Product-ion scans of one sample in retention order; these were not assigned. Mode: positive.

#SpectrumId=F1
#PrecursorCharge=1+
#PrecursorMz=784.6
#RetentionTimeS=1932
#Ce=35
     peak_mz           RA
=========================
       227.2            8
       312.0           15
       471.3           24
       494.4            6
       502.7           47
       504.4           51
       520.2            7
       522.2           42
       553.2           34
       589.2           42
       618.5           86
       619.5           23
       666.5            6
       725.8           50
       732.8           13
       737.8          100
       738.5            5

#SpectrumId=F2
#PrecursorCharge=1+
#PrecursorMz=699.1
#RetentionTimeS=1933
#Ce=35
     peak_mz           RA
=========================
       233.1            2
       260.1           14
       261.1            9
       262.2            5
       271.2            3
       273.1            2
       299.1            2
       300.1            3
       301.1            4
       330.0           15
       331.0           18
       332.1           10
       335.1            2
       336.1            3
       337.1            2
       345.1          100
       346.1           98
       347.1           94
       353.0           16
       354.1           13
       355.1           11

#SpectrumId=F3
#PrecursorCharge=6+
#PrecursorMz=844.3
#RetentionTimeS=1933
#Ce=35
     peak_mz           RA
=========================
       555.2            4
       585.5            4
       602.6            5
       610.9            5
       685.3           25
       686.2            5
       715.7            7
       734.2            8
       741.8           44
       744.4            5
       784.9            5
       790.4            6
       803.6            5
       809.7            5
       810.4            8
       814.4          100
       877.9           11
       890.9            5
       895.2           89
       896.3            7
       903.3           16
       904.2           10
       910.9           17
       923.5           16
       951.6           21
       972.7           22
       991.6           45
       992.3           14
      1007.3           11
      1029.8            8
      1085.6           69
      1086.4            7
      1122.9            5
      1128.8            5
      1193.8            5
      1482.7            9

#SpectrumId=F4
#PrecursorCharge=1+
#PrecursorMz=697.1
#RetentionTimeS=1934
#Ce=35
     peak_mz           RA
=========================
       260.1            9
       299.1            2
       330.1           14
       335.0            2
       345.1          100
       353.0           13

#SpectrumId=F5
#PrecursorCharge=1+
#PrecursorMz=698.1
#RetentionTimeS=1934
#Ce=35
     peak_mz           RA
=========================
       260.1           10
       261.2            6
       299.1            3
       300.1            2
       330.1           15
       331.1           12
       335.0            2
       345.1          100
       346.1           93
       353.0           16
       354.1           12

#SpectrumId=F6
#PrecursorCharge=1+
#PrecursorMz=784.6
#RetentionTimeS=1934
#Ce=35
     peak_mz           RA
=========================
       387.3            8
       409.1           12
       478.4            3
       480.9           16
       502.3           48
       504.3           21
       520.5           11
       522.3           22
       527.1            5
       610.6            7
       620.3           25
       635.5            8
       644.1           39
       655.8            7
       658.6           15
       715.8           11
       737.8          100
       753.2            7
       754.7           10
       761.4           11
       766.9            4

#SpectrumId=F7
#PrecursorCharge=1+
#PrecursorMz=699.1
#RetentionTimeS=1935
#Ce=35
     peak_mz           RA
=========================
       243.2            2
       260.1           12
       261.1           10
       262.2            7
       291.1            2
       299.3            2
       301.2            2
       330.1           17
       331.0           17
       332.2           12
       336.1            2
       337.1            2
       345.1           95
       346.1           97
       347.2          100
       353.0           17
       354.1           14
       355.1           15

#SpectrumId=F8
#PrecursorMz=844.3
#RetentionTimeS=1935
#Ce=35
     peak_mz           RA
=========================
       494.9            5
       554.1            7
       572.4            5
       602.5            6
       605.4            7
       615.3            6
       619.8            4
       626.1            3
       628.8            9
       629.5            3
       661.9            3
       671.7            3
       676.4            6
       677.4            9
       685.3           13
       686.3            5
       698.5            3
       706.5           13
       715.2           11
       724.0            8
       724.8            7
       725.7            4
       733.0           20
       733.9            8
       741.8           65
       742.8            6
       755.3            4
       774.4            4
       781.4            6
       784.9            9
       790.6           19
       791.5            6
       810.4            6
       814.4          100
       815.2           21
       816.4            9

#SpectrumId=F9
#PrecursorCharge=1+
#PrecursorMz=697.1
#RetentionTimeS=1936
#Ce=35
     peak_mz           RA
=========================
       260.1            9
       299.1            2
       330.1           13
       335.0            2
       345.1          100
       353.1           13

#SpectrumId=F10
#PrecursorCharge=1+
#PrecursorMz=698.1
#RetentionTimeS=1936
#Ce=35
     peak_mz           RA
=========================
       260.1           11
       261.3            8
       271.2            2
       300.1            2
       330.1           17
       331.2           13
       335.0            2
       336.0            2
       345.1           95
       346.1          100
       353.0           15
       354.2           12

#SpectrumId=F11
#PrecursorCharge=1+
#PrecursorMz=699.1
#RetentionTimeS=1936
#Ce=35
     peak_mz           RA
=========================
       260.1           10
       261.0            8
       262.1            6
       273.1            2
       274.2            3
       299.1            2
       300.0            4
       301.1            2
       330.1           14
       331.1           13
       332.0           14
       335.1            4
       336.3            2
       345.1          100
       346.1           90
       347.1           92
       353.0           15
       354.1           13
       355.0           14

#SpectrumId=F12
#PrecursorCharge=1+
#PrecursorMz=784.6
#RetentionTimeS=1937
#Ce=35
     peak_mz           RA
=========================
       258.2           27
       331.5           28
       458.5           34
       480.3            8
       502.4           36
       504.4          100
       520.3           62
       522.4           78
       525.8           22
       549.9           11
       566.4            8
       598.4           77
       601.6            5
       621.9           98
       622.5           27
       642.3           13
       694.1           22
       702.5           34
       716.6           40
       736.7           38
       738.0           86
       744.6           96
       752.8           87
       766.9            5
       768.7           44

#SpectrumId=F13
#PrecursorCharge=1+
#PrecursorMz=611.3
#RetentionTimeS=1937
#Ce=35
     peak_mz           RA
=========================
       174.2            3
       195.1           16
       196.2            9
       197.1            5
       225.0            2
       236.3            3
       237.2            6
       335.2            3
       350.3            3
       365.2            7
       366.2            8
       367.2           12
       368.2            5
       369.1            6
       370.2            6
       381.1            4
       397.2           35
       398.2           69
       399.2           79
       436.2            5
       437.2            9
       438.2           11
       448.4           39
       449.2           62
       450.2          100
       561.3            2
       565.9            2
       577.2            3
       578.3            7
       579.2           39
       593.3            8
       594.2            3

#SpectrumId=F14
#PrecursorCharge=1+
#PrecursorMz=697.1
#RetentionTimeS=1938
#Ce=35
     peak_mz           RA
=========================
       260.1            9
       299.2            2
       330.2           13
       335.0            3
       345.1          100
       353.0           13

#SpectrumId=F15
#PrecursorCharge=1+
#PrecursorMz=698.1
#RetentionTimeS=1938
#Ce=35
     peak_mz           RA
=========================
       260.1           10
       261.0            9
       271.1            2
       300.2            2
       330.1           16
       331.1           16
       335.0            2
       345.0           99
       346.1          100
       353.0           16
       354.1           13

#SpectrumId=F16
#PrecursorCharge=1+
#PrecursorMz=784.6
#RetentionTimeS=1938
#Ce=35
     peak_mz           RA
=========================
       307.6           34
       312.4           14
       477.1            9
       502.3           45
       504.3           61
       520.2           29
       522.5           17
       559.2           52
       602.0           38
       643.2           39
       660.9           12
       672.5           48
       724.0           51
       737.9          100
       748.1           13
       752.2           29
       766.8           30

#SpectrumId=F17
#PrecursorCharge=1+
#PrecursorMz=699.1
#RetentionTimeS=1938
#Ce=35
     peak_mz           RA
=========================
       260.2           14
       261.1           11
       262.1            6
       271.2            3
       273.1            2
       274.2            2
       299.2            3
       301.1            2
       330.2           15
       331.1           14
       332.2           16
       335.0            3
       336.1            3
       337.0            3
       345.0           96
       346.1           98
       347.1          100
       353.1           16
       354.1           16
       355.1           15

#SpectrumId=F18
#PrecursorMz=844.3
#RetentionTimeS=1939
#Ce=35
     peak_mz           RA
=========================
       324.3            3
       528.6            2
       572.3            3
       582.3            2
       585.1            5
       602.8           11
       606.3            4
       619.9            4
       620.7            4
       627.8            4
       628.7            5
       630.0            2
       634.8            6
       641.8            5
       659.4            2
       676.5            6
       678.1            5
       685.6            9
       696.7            3
       698.3            2
       711.4            5
       712.9            3
       715.0            7
       719.7            2
       727.9            3
       732.8           15
       733.8            6
       741.8           33
       742.6            7
       768.3            2
       790.4            5
       791.1            3
       801.2            2
       814.4          100
       815.5            5
       817.0            5

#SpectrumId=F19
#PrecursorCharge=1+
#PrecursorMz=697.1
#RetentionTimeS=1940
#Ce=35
     peak_mz           RA
=========================
       260.1            8
       330.1           13
       335.0            2
       345.0          100
       353.1           14

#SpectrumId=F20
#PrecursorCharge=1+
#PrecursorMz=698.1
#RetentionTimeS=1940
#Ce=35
     peak_mz           RA
=========================
       260.1           11
       261.1            7
       300.1            2
       330.1           18
       331.1           12
       335.0            2
       345.0          100
       346.1           90
       353.1           15
       354.1           15

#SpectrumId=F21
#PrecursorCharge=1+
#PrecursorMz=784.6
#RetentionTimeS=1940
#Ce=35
     peak_mz           RA
=========================
       313.2           15
       382.4           15
       416.4            9
       448.2           14
       471.3           27
       502.3          100
       504.4           59
       520.2           16
       522.3           21
       553.5           72
       575.7            3
       581.2           18
       601.4           27
       604.5           19
       607.4           32
       625.5           14
       667.4           12
       698.4           18
       710.0            6
       721.2           11
       723.0            8
       738.2           45
       765.9           39

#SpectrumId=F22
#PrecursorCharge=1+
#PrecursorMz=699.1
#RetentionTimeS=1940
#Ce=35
     peak_mz           RA
=========================
       260.1           12
       261.2           11
       262.1            6
       271.1            4
       273.2            2
       299.1            3
       300.1            4
       330.0           13
       331.0           15
       332.1           13
       335.1            3
       345.1          100
       346.1           97
       347.1           94
       353.0           15
       354.0           17
       355.1           14

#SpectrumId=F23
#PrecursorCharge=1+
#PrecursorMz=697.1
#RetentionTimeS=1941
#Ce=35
     peak_mz           RA
=========================
       260.2           10
       299.1            2
       330.1           15
       335.1            3
       345.1          100
       353.1           14

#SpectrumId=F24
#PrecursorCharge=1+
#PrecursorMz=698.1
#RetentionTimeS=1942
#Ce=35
     peak_mz           RA
=========================
       260.1           12
       261.2            8
       298.9            3
       300.1            2
       330.1           16
       331.1           13
       334.9            2
       336.0            2
       345.1           98
       346.1          100
       353.0           17
       354.1           14

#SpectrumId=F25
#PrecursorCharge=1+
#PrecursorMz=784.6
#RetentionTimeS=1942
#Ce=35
     peak_mz           RA
=========================
       317.2           19
       321.4           27
       346.1           16
       443.4            6
       453.3           13
       502.3           28
       504.5          100
       522.3           84
       551.7           16
       563.2           14
       570.1           29
       599.6           35
       601.2           37
       686.5           10
       738.4           13
       740.0           11
       751.0            4
       754.0           10
       766.3           40

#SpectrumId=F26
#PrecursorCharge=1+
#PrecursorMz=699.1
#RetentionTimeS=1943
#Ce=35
     peak_mz           RA
=========================
       260.1           10
       261.2            5
       262.2            6
       271.1            3
       272.1            2
       275.2            2
       300.2            3
       328.8            3
       330.0           15
       331.1           14
       332.1           13
       335.4            3
       336.2            3
       345.1           97
       346.0           90
       347.1          100
       353.0           18
       354.2           12
       355.1           12

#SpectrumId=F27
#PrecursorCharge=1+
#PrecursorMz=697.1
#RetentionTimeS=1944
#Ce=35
     peak_mz           RA
=========================
       260.1            8
       299.1            2
       330.1           14
       335.1            2
       345.1          100
       353.1           14

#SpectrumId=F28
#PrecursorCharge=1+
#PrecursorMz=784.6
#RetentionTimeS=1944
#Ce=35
     peak_mz           RA
=========================
       327.3            3
       445.3           15
       448.0           12
       500.5            4
       502.2          100
       503.9           12
       504.6           45
       520.4           35
       522.4           41
       535.1           19
       553.7           34
       558.6           17
       570.8            9
       601.6           13
       608.2            8
       623.4           11
       624.1            3
       633.3            6
       640.8           15
       643.3           13
       654.3            6
       671.6            4
       700.9           15
       738.2           13
       739.3            4
       748.3           28
       762.4           61
       766.3           38

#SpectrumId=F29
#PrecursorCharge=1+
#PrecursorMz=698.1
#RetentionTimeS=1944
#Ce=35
     peak_mz           RA
=========================
       260.2            9
       261.2            7
       271.0            2
       299.0            4
       300.0            3
       330.1           13
       331.1           12
       335.0            3
       345.1           97
       346.1          100
       353.1           16
       354.0           14

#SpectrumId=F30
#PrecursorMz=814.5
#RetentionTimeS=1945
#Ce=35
     peak_mz           RA
=========================
       260.0           17
       284.2           16
       310.0           17
       311.1           35
       438.0           96
       439.9           68
       471.4           48
       519.8           46
       527.6           42
       531.7           22
       536.0           61
       558.4           18
       586.4           19
       610.8           56
       611.5           30
       612.5           17
       615.4           49
       629.4           86
       645.0           29
       665.0          100
       674.0           72
       679.9           18
       681.8           60
       683.3           54
       709.2           52
       726.4           29
       736.6           28
       737.9           33
       743.3           31
       759.7           79
       767.8           40
       773.2           49
       792.1           19
       796.2           30
       797.2           80
       802.1           68

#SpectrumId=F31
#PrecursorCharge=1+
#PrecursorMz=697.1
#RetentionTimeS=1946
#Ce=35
     peak_mz           RA
=========================
       260.2            9
       299.1            2
       330.1           13
       335.1            2
       345.1          100
       353.0           13

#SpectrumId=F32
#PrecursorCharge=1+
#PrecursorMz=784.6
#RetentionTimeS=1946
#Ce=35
     peak_mz           RA
=========================
       381.9            6
       474.4           19
       502.3           56
       504.4           87
       520.1           60
       522.2           87
       529.4            6
       559.5          100
       601.4           36
       627.2           12
       643.5            6
       648.4           12
       699.9           17
       707.7           78
       740.0            7
       748.5            6
       766.6            5

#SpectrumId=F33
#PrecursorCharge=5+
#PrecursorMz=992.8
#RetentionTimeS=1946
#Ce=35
     peak_mz           RA
=========================
       452.9           19
       700.4           40
       701.1           17
       736.9           24
       755.9           16
       764.5           19
       818.4           49
       829.3           53
       849.9           37
       902.1           35
       914.7           19
       935.1           39
       944.8           35
       947.6           44
       949.1           83
       975.1           15
      1048.7           63
      1065.0           16
      1104.4          100
      1105.6           20
      1107.3           99
      1144.6           35
      1175.0           32
      1188.6           30
      1207.6           27
      1227.7           14
      1236.1           14
      1245.6           25
      1257.5           23
      1260.8           28
      1273.9           49
      1292.3           38
      1293.3           21
      1376.0           95
      1376.7           53
      1849.2           12

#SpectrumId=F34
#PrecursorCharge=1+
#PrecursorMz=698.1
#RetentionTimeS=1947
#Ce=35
     peak_mz           RA
=========================
       260.1           10
       261.2            7
       272.2            3
       299.1            4
       330.1           16
       331.1           13
       335.0            2
       336.1            3
       345.0           90
       346.1          100
       353.0           12
       354.1           16

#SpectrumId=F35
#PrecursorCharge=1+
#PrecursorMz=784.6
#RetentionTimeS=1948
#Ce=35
     peak_mz           RA
=========================
       308.3            4
       316.8            7
       397.4            6
       453.4            4
       502.3           56
       504.2           67
       520.3           17
       522.4           60
       525.4           14
       534.5            3
       553.7           17
       563.2           12
       586.8           10
       592.8           40
       597.4           11
       601.4           21
       604.5           12
       643.7          100
       702.2            4
       713.8           22
       720.0           49
       733.5           97
       752.4           28
       753.0           19
       765.8            9

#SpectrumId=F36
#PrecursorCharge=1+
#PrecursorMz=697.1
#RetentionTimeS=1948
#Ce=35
     peak_mz           RA
=========================
       260.1            9
       330.1           14
       335.1            2
       345.2          100
       353.1           14

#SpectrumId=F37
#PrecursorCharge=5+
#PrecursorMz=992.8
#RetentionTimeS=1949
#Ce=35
     peak_mz           RA
=========================
       666.1           16
       700.7           28
       736.8           17
       755.8           45
       764.5           91
       821.3           48
       849.8           12
       878.1           20
       878.9           19
       892.6           14
       918.1           34
       934.5           32
       944.7           85
       949.5           27
      1048.2           88
      1049.2           34
      1064.6           25
      1065.3           22
      1070.3           15
      1079.5           25
      1104.7           86
      1107.2          100
      1144.9           77
      1182.7           20
      1187.3           12
      1188.2           14
      1207.5           32
      1236.0           60
      1245.4           18
      1273.8           48
      1292.9           16
      1349.2           14
      1351.6           14
      1367.9           25
      1376.8           47
      1999.2           15

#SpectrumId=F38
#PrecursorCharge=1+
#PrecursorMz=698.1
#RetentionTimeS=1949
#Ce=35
     peak_mz           RA
=========================
       260.1           16
       261.2            8
       274.0            2
       330.0           16
       331.0           15
       334.9            3
       336.0            2
       345.1          100
       346.2          100
       353.0           13
       354.1           12
       517.4            4

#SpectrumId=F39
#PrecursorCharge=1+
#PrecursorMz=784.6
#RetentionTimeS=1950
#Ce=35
     peak_mz           RA
=========================
       236.1            7
       294.0           12
       335.2           13
       361.0           27
       448.1           15
       454.1           13
       502.6            9
       504.4          100
       520.5           92
       522.4           45
       569.4            6
       601.5           61
       643.3           29
       726.2           10
       737.6            5
       752.1           22
       758.5           23
       765.7           17
       766.3           10

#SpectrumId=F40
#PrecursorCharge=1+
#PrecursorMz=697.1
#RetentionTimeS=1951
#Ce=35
     peak_mz           RA
=========================
       260.1            7
       299.0            2
       330.1           14
       335.1            3
       345.1          100
       353.0           13

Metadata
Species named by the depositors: Spinacia oleracea
Acquired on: LTQ-FT (Thermo Fisher Scientific)
Sample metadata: cultivar: Kurohaminstarland; tissue: leaf; organism: Spinacia oleracea
Data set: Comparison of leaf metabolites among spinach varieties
